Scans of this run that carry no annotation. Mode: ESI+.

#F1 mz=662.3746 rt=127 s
72.081 100
128.029 53
185.049 55
193.061 89
211.067 53
227.094 83
227.109 78
241.036 60
281.105 67
325.068 55
352.113 73
377.206 61
378.200 75
397.193 53
402.193 94
404.206 66
446.224 74
464.230 77

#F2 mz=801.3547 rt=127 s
87.041 5
109.026 5
181.081 5
195.062 100
196.066 16
213.070 29
267.118 26
281.099 96
282.102 13
283.108 12
299.113 18
300.109 5
353.156 15
354.158 11
367.137 13
368.137 12
453.175 6
454.168 4

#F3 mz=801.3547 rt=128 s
55.052 6
69.033 7
109.027 5
110.029 3
127.042 3
181.078 4
195.061 100
196.071 5
213.072 18
267.119 21
281.099 89
282.103 13
299.106 18
353.151 6
367.134 21
368.131 4
385.150 6
453.166 7

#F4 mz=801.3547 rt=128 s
69.030 10
73.064 11
109.026 6
127.037 9
181.085 8
195.061 98
196.066 12
197.067 10
213.071 27
267.119 21
281.100 100
282.100 18
283.102 12
299.104 9
353.153 12
367.139 44
368.142 7
385.133 15

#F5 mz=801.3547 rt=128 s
109.025 10
195.062 90
196.069 7
213.073 15
214.074 8
267.121 20
281.100 100
282.103 16
299.108 22
334.096 4
345.163 3
353.154 12
354.164 4
367.133 21
368.135 7
386.136 5
453.179 11
471.189 7

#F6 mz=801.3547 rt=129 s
69.036 14
109.074 13
127.034 12
195.061 82
196.063 12
213.072 25
215.082 9
267.115 30
281.098 100
282.103 31
299.099 21
353.156 26
367.135 35
368.127 8
372.155 10
385.143 14
439.193 7
453.163 13

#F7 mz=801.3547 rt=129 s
81.069 6
109.027 7
127.035 15
174.087 5
181.082 6
195.061 85
196.069 6
213.073 11
267.120 12
281.099 100
282.106 6
283.105 6
299.112 8
353.150 9
367.134 11
378.058 5
440.199 8
453.179 5

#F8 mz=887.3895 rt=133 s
109.027 5
181.083 6
195.064 71
196.063 5
213.069 15
267.115 12
268.120 6
281.100 100
282.100 12
299.109 15
300.115 8
353.155 10
354.157 9
367.132 25
368.135 11
385.142 6
439.192 5
453.169 13

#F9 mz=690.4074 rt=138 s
69.071 28
128.032 100
193.053 31
211.065 69
227.099 94
241.043 29
310.136 52
315.140 26
387.217 24
388.217 30
391.217 71
405.234 27
406.245 25
430.227 26
460.245 27
478.254 25
479.254 29
492.263 41

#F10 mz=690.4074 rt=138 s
128.032 78
154.048 35
211.069 75
212.074 26
227.098 57
241.044 80
241.073 30
304.199 27
340.106 33
373.198 24
387.223 30
391.220 41
392.224 24
405.233 100
430.234 33
478.252 39
492.255 34
493.269 29

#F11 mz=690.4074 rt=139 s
110.019 39
128.033 32
151.082 33
166.082 33
181.088 33
211.068 51
227.102 52
242.093 49
289.099 30
329.211 31
361.213 36
373.199 49
373.239 41
384.219 38
387.216 60
391.216 100
405.235 67
460.236 35

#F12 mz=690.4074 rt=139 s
69.032 40
95.088 57
107.086 29
128.031 43
132.082 43
146.092 23
149.067 28
174.125 36
211.065 100
216.058 29
225.041 27
404.230 31
405.228 38
420.239 24
430.222 27
433.247 28
446.249 33
492.279 70

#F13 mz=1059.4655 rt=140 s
195.063 51
267.118 20
281.099 100
282.103 11
299.111 16
353.158 22
367.137 76
368.141 13
385.148 18
439.192 12
453.175 42
454.174 12
471.179 9
525.227 15
539.210 13
557.215 7
611.268 7
625.240 8

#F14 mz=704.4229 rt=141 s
110.023 31
128.032 100
211.067 78
215.063 35
227.099 46
241.044 52
310.140 42
324.110 32
360.236 27
373.209 25
391.220 26
405.234 73
406.239 36
430.232 31
460.240 25
462.256 39
474.253 45
492.265 60

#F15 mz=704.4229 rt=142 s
128.031 50
197.049 15
211.067 47
215.065 22
227.098 33
299.208 18
310.134 15
359.229 20
387.225 31
391.217 24
405.236 100
406.238 25
446.262 17
462.258 19
474.259 37
475.258 22
478.248 15
492.268 57

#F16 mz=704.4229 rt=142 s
69.033 29
128.032 100
181.092 28
193.059 28
211.065 23
215.063 24
227.099 58
241.037 27
241.073 48
310.134 29
318.201 23
359.227 51
387.223 46
405.235 88
406.242 30
430.231 28
474.255 35
492.268 72

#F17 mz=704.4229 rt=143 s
128.030 39
209.086 13
211.066 28
215.059 18
227.099 40
241.043 24
241.075 12
340.187 17
359.228 23
387.227 16
391.224 19
405.235 100
406.238 17
446.257 19
456.238 15
474.251 12
492.269 40
493.267 15

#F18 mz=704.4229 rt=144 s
128.029 86
193.060 52
211.072 34
223.034 38
223.103 36
241.039 41
302.204 34
310.131 30
339.121 31
339.173 32
387.227 50
388.218 53
405.232 100
431.256 44
462.256 30
464.256 38
492.263 63
545.346 32

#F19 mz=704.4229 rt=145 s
69.033 57
82.023 41
110.017 46
128.030 66
215.062 50
227.098 55
240.128 33
241.040 52
313.189 33
339.122 34
340.176 62
381.211 34
386.204 35
405.235 60
416.252 39
430.222 47
474.251 44
492.267 100

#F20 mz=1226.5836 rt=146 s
69.034 100
70.037 5
87.044 4
141.091 10
155.070 33

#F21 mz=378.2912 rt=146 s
55.054 36
65.038 5
81.056 10
92.047 13
93.057 27
107.060 26
108.068 11
117.046 4
119.061 12
166.066 9
167.073 100
168.080 60
169.084 4
183.091 18
184.100 70
185.101 12
195.090 7
210.097 4

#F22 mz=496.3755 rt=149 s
55.027 15
55.064 46
56.060 11
57.044 5
57.067 4
57.080 16
69.083 38
70.085 6
71.098 7
81.083 3
83.099 16
84.094 4
86.111 100
87.113 10
97.120 4
112.132 5

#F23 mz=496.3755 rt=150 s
55.028 14
55.064 26
56.058 18
69.081 39
70.076 8
71.097 9
79.067 5
81.084 5
83.100 23
86.112 100
87.114 11
90.070 5
95.097 5
107.105 4
112.097 6
112.132 9
121.121 5
228.192 5

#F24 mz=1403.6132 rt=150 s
281.147 100
367.201 68
453.252 46
525.324 19
539.301 23
557.316 19
611.377 16
625.359 19
643.370 23
697.419 18
711.402 21
729.426 16
783.468 18
784.476 21
815.474 27
869.518 18
987.577 18
1041.625 17

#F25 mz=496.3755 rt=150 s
55.028 44
55.063 62
56.058 37
57.079 39
58.074 8
69.081 36
70.076 37
74.035 8
81.085 20
83.101 12
86.111 100
87.113 8
88.036 12
107.102 14
111.100 9
112.133 9
173.116 9
236.866 12

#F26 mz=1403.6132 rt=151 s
281.148 100
353.214 59
367.196 82
439.274 39
453.250 67
525.323 56
539.305 75
611.373 41
612.371 29
625.351 58
643.370 35
697.418 34
711.398 44
729.417 35
815.469 45
869.531 31
901.516 41
987.570 26

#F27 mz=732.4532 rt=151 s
110.039 32
128.054 74
211.106 42
223.077 29
241.155 52
242.162 36
295.177 29
321.237 30
324.215 35
373.314 38
401.311 86
402.313 34
419.324 100
420.328 37
460.369 44
470.347 28
488.359 66
506.374 99

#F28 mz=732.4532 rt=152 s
128.030 54
149.065 29
154.081 25
195.107 30
211.067 25
241.038 34
241.115 60
371.234 28
373.247 64
401.242 40
419.251 100
420.253 48
432.239 25
460.277 56
476.272 29
488.270 42
506.278 52
507.286 25

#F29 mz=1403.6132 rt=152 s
195.062 71
281.097 91
353.157 29
367.133 100
385.148 29
439.192 42
453.176 83
471.184 36
539.205 64
611.263 52
625.250 30
697.300 31
711.282 29
783.341 33
869.377 44
901.364 41
1042.445 36
1403.597 92

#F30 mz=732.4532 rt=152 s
86.094 44
128.029 44
211.071 41
215.063 29
241.118 61
307.173 31
354.191 49
374.236 29
389.240 43
401.240 55
419.248 100
420.251 38
432.241 28
460.279 30
476.277 28
488.269 35
506.284 77
507.280 63

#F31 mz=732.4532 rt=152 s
69.033 47
128.031 100
211.066 49
215.062 55
227.103 36
241.049 49
311.137 38
332.214 52
401.237 72
415.253 45
419.246 88
433.270 38
458.262 42
488.278 94
506.286 47
507.286 67
520.291 67
520.313 62

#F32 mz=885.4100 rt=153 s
59.049 10
195.061 100
196.065 13
213.074 18
249.072 5
265.136 19
281.099 82
282.104 17
296.331 5
299.113 19
351.177 18
367.134 24
368.133 9
385.157 8
437.225 8
438.222 8
453.175 10
471.182 6

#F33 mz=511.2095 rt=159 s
55.047 12
57.062 100
59.042 24
67.046 9
70.056 31
72.078 24
88.066 48
132.061 18
135.030 24
137.060 20
144.064 10
194.058 31
206.058 27
227.046 24
258.003 34
265.063 14
287.069 8
382.311 13

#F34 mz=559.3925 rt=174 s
158.096 23
174.124 13
184.108 13
198.126 100
199.132 27
214.158 21
315.186 17
341.198 22
342.203 27
355.214 13
356.222 21
357.230 34
371.246 68
372.250 21
498.289 14
514.320 48
515.322 28
528.337 17

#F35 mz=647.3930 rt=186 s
57.034 38
58.075 66
80.021 100
91.054 55
105.073 23
129.065 36
147.117 57
153.137 26
241.183 32
423.188 49

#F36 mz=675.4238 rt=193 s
71.010 58
99.041 56
105.068 48
146.060 31
162.091 46
174.128 84
176.054 40
217.074 6
217.125 31
220.144 20
269.062 25
275.165 100
287.077 8
394.394 16
523.207 10
672.917 25

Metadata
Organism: Antarctic bacteria
Acquired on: Agilent QTOF
Preparation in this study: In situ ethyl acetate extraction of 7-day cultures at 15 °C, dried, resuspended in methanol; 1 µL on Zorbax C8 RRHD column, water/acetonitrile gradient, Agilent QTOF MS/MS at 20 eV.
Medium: YES
Project: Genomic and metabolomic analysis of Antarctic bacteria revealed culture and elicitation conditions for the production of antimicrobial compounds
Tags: Metabolome, Antarctic, Bacteria
